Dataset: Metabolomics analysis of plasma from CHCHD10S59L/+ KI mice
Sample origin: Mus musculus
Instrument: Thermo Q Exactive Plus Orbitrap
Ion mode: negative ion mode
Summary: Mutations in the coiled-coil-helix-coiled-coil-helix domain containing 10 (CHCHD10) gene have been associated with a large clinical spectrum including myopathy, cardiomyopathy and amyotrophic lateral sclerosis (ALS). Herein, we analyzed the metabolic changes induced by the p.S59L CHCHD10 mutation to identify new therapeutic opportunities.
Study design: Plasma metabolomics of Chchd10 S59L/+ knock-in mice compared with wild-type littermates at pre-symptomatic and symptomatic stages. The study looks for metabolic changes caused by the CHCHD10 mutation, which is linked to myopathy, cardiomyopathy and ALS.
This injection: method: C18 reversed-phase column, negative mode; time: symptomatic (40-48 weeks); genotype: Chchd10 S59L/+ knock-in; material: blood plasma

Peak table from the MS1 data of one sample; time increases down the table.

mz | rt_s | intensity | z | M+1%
370.887 | 890 | 6.1e4 | - | -
150.947 | 890 | 5.9e4 | - | -
645.856 | 891 | 7.2e4 | - | -
145.926 | 891 | 5.4e4 | - | -
600.856 | 891 | 7.2e4 | - | -
116.915 | 891 | 6.8e4 | - | -
509.880 | 891 | 7.1e4 | - | -
299.259 | 891 | 6.1e4 | - | -
146.923 | 891 | 8.0e4 | - | -
112.953 | 892 | 6.4e4 | - | -
270.862 | 892 | 5.9e4 | - | -
598.855 | 892 | 7.1e4 | - | -
721.865 | 892 | 5.6e4 | - | -
96.968 | 892 | 5.7e4 | - | -
467.287 | 892 | 1.8e5 | 1 | 37
115.954 | 892 | 8.8e4 | - | -
411.243 | 892 | 5.4e4 | - | -
130.928 | 893 | 1.1e5 | - | -
387.115 | 893 | 7.4e4 | - | -
244.940 | 893 | 5.9e4 | - | -
807.221 | 893 | 5.3e4 | - | -
360.975 | 893 | 6.6e4 | - | -
662.826 | 893 | 5.9e4 | - | -
115.887 | 894 | 1.3e5 | - | -
465.288 | 894 | 7.1e4 | - | -
148.938 | 894 | 7.0e4 | - | -
431.930 | 894 | 6.0e4 | - | -
332.922 | 894 | 5.7e4 | - | -
433.334 | 894 | 1.4e5 | 1 | 36
666.842 | 895 | 5.5e4 | - | -
403.895 | 895 | 5.5e4 | - | -
96.968 | 895 | 5.3e4 | - | -
116.915 | 895 | 7.5e4 | - | -
721.865 | 895 | 5.8e4 | - | -
713.843 | 895 | 6.8e4 | - | -
177.956 | 895 | 5.5e4 | - | -
148.918 | 895 | 5.8e4 | - | -
749.841 | 895 | 5.3e4 | - | -
740.094 | 896 | 6.2e4 | - | -
87.007 | 896 | 1.1e5 | - | -
708.827 | 896 | 6.1e4 | - | -
600.838 | 896 | 5.9e4 | - | -
218.982 | 896 | 5.8e4 | - | -
534.861 | 896 | 5.3e4 | - | -
61.987 | 896 | 1.9e5 | - | -
142.995 | 896 | 5.5e4 | - | -
829.580 | 897 | 6.3e4 | - | -
495.319 | 897 | 6.2e4 | - | -
224.185 | 897 | 6.4e4 | - | -
863.566 | 897 | 5.9e4 | - | -
755.859 | 897 | 5.9e4 | - | -
435.894 | 897 | 5.4e4 | - | -
121.028 | 898 | 1.4e5 | - | -
162.981 | 898 | 6.3e4 | - | -
97.930 | 898 | 2.0e5 | - | -
418.344 | 898 | 6.1e4 | - | -
147.029 | 898 | 5.9e4 | - | -
725.877 | 898 | 5.8e4 | - | -
638.835 | 898 | 8.3e4 | - | -
692.621 | 898 | 6.1e4 | - | -
421.916 | 898 | 5.8e4 | - | -
115.886 | 899 | 1.3e5 | - | -
115.954 | 899 | 8.8e4 | - | -
715.848 | 899 | 5.8e4 | - | -
379.157 | 899 | 6.4e4 | - | -
779.569 | 899 | 6.3e4 | - | -
789.851 | 899 | 6.1e4 | - | -
338.875 | 899 | 5.5e4 | - | -
752.850 | 899 | 7.6e4 | - | -
696.862 | 899 | 6.3e4 | - | -
608.806 | 900 | 7.9e4 | - | -
193.071 | 900 | 5.8e4 | - | -
662.825 | 900 | 5.4e4 | - | -
598.309 | 900 | 1.6e5 | - | -
665.293 | 900 | 1.0e5 | - | -
722.293 | 900 | 8.5e4 | - | -
459.327 | 900 | 6.2e4 | - | -
541.335 | 900 | 5.6e4 | - | -
112.953 | 900 | 6.6e4 | - | -
450.899 | 900 | 5.8e4 | - | -
466.875 | 900 | 5.6e4 | - | -
215.846 | 900 | 6.1e4 | - | -
115.932 | 901 | 2.8e5 | - | -
101.932 | 901 | 5.5e4 | - | -
831.597 | 902 | 2.4e5 | - | -
131.034 | 902 | 1.7e5 | - | -
778.567 | 902 | 7.4e4 | - | -
162.981 | 902 | 5.7e4 | - | -
805.580 | 902 | 1.7e5 | - | -
99.005 | 902 | 1.2e5 | - | -
467.287 | 902 | 9.0e4 | - | -
115.039 | 902 | 8.0e4 | - | -
471.261 | 902 | 6.2e4 | - | -
111.008 | 902 | 5.7e4 | - | -
125.023 | 902 | 5.5e4 | - | -
721.290 | 902 | 2.1e5 | - | -
130.965 | 902 | 9.2e4 | - | -
600.856 | 902 | 6.2e4 | - | -
118.991 | 902 | 6.2e4 | - | -
189.931 | 902 | 6.2e4 | - | -
687.871 | 902 | 5.7e4 | - | -
115.952 | 902 | 1.3e5 | - | -
258.916 | 902 | 5.7e4 | - | -
857.265 | 902 | 5.4e4 | - | -
604.873 | 902 | 5.3e4 | - | -
652.873 | 903 | 6.1e4 | - | -
239.077 | 903 | 5.7e4 | - | -
708.827 | 903 | 6.8e4 | - | -
537.389 | 903 | 6.6e4 | - | -
144.998 | 903 | 5.8e4 | - | -
150.947 | 903 | 5.5e4 | - | -
103.039 | 903 | 5.4e4 | - | -
435.894 | 903 | 5.3e4 | - | -
119.034 | 903 | 2.0e5 | - | -
327.164 | 903 | 1.5e5 | - | -
713.843 | 903 | 7.0e4 | - | -
674.844 | 903 | 6.8e4 | - | -
737.524 | 903 | 6.2e4 | - | -
684.862 | 903 | 5.9e4 | - | -
827.566 | 903 | 5.5e4 | - | -
536.885 | 903 | 5.3e4 | - | -
115.886 | 904 | 1.2e5 | - | -
844.608 | 904 | 7.3e4 | - | -
335.908 | 904 | 6.1e4 | - | -
834.616 | 904 | 9.9e4 | - | -
755.859 | 904 | 6.7e4 | - | -
185.916 | 904 | 6.1e4 | - | -
608.806 | 904 | 5.3e4 | - | -
360.975 | 904 | 5.4e4 | - | -
235.020 | 904 | 5.3e4 | - | -
115.887 | 905 | 1.3e5 | - | -
628.874 | 905 | 8.2e4 | - | -
112.953 | 905 | 7.2e4 | - | -
269.188 | 905 | 5.5e4 | - | -
721.865 | 905 | 6.6e4 | - | -
400.910 | 905 | 6.2e4 | - | -
174.926 | 905 | 5.7e4 | - | -
302.900 | 905 | 5.5e4 | - | -
789.277 | 905 | 9.7e4 | - | -
540.819 | 905 | 7.3e4 | - | -
850.562 | 905 | 6.2e4 | - | -
83.929 | 905 | 5.8e4 | - | -
833.520 | 905 | 5.6e4 | - | -
224.185 | 906 | 6.8e4 | - | -
702.879 | 906 | 5.8e4 | - | -
685.173 | 906 | 1.3e5 | - | -
821.148 | 906 | 9.9e4 | - | -
412.193 | 906 | 9.3e4 | - | -
449.295 | 906 | 9.2e4 | - | -
679.155 | 906 | 7.3e4 | - | -
827.164 | 906 | 5.5e4 | - | -
549.198 | 907 | 2.0e5 | - | -
481.210 | 907 | 2.0e5 | 1 | 24
413.223 | 907 | 2.0e5 | 1 | 24
555.215 | 907 | 1.6e5 | 1 | 22
753.161 | 907 | 1.5e5 | 1 | 51
691.190 | 907 | 1.2e5 | - | -
806.587 | 907 | 6.6e4 | - | -
509.334 | 907 | 5.8e4 | - | -
328.184 | 907 | 5.5e4 | - | -
419.240 | 907 | 2.2e5 | 1 | 28
617.185 | 907 | 2.1e5 | 1 | 29
351.252 | 907 | 2.0e5 | - | -
623.202 | 907 | 1.1e5 | - | -
759.177 | 907 | 7.9e4 | - | -
428.187 | 907 | 5.9e4 | - | -
383.190 | 907 | 2.6e5 | 1 | 25
281.143 | 907 | 1.6e5 | - | -
736.520 | 907 | 1.2e5 | - | -
487.227 | 907 | 1.2e5 | - | -
532.868 | 907 | 9.8e4 | - | -
146.922 | 907 | 8.8e4 | - | -
666.843 | 907 | 6.7e4 | - | -
182.977 | 907 | 6.1e4 | - | -
177.040 | 908 | 6.6e4 | - | -
550.201 | 908 | 5.9e4 | - | -
115.952 | 908 | 1.1e5 | - | -
146.922 | 909 | 9.4e4 | - | -
594.964 | 909 | 7.2e4 | - | -
696.862 | 909 | 6.8e4 | - | -
863.566 | 909 | 5.7e4 | - | -
468.897 | 909 | 8.2e4 | - | -
458.217 | 909 | 7.2e4 | - | -
506.237 | 909 | 6.5e4 | - | -
200.880 | 909 | 6.3e4 | - | -
462.163 | 909 | 6.1e4 | - | -
148.918 | 909 | 5.7e4 | - | -
429.214 | 909 | 2.6e5 | 1 | 41
134.046 | 909 | 8.6e4 | - | -
851.822 | 909 | 8.2e4 | - | -
854.593 | 909 | 6.6e4 | - | -
752.850 | 910 | 7.9e4 | - | -
674.844 | 910 | 7.2e4 | - | -
850.562 | 910 | 7.7e4 | - | -
844.608 | 910 | 6.6e4 | - | -
783.835 | 910 | 6.0e4 | - | -
823.846 | 910 | 5.9e4 | - | -
146.922 | 910 | 9.1e4 | - | -
600.838 | 910 | 6.7e4 | - | -
235.020 | 910 | 5.7e4 | - | -
